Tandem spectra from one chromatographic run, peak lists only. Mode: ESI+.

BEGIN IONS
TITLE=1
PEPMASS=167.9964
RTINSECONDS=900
84.9597 100
102.9695 12
125.9854 11
143.9966 10
113.9630 10
162.0061 9
131.9729 8
126.9727 6
85.9450 6
128.9534 6
88.9521 6
85.9613 6
140.9524 5
86.0610 4
159.9699 4
121.9764 4
109.0266 4
129.9501 4
END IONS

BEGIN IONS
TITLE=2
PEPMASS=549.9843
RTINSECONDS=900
526.9922 100
538.5007 81
527.4940 32
539.0071 19
539.5082 19
133.9686 15
115.9602 12
527.9982 11
540.4911 7
538.4487 7
525.9952 6
95.0087 5
526.8805 5
113.9646 5
425.2455 4
536.9926 4
508.7565 4
525.9496 4
END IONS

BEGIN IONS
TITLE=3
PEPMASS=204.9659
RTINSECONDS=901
84.9598 100
158.9799 48
181.9504 44
180.9856 38
163.9370 35
132.9682 27
115.9812 23
104.9578 20
118.9457 19
133.9962 19
162.9755 18
186.9513 17
192.9800 17
198.9934 17
102.9715 17
155.0224 17
136.9827 15
117.9780 15
END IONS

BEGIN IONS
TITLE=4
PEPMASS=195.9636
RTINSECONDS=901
173.9836 100
155.9730 93
132.9578 64
194.1166 26
111.9831 24
150.9696 23
152.9652 18
126.9703 16
170.9717 13
191.9994 13
168.9180 13
130.9640 12
156.9662 12
137.9740 12
99.9457 12
82.9348 11
178.9463 10
129.9959 10
END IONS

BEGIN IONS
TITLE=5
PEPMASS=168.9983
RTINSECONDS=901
84.9597 100
126.9717 26
125.9892 15
102.9700 10
144.9818 9
131.9695 8
148.0211 8
143.9962 7
125.9596 7
148.9799 6
155.9740 6
141.9538 6
112.9562 5
130.0101 5
111.9802 5
124.9557 4
126.9544 4
145.0130 4
END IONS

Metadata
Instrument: maXis
Preparation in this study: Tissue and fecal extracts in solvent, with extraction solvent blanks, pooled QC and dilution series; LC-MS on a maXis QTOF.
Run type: pooled QC
Data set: CalTech murine model autism study
Repository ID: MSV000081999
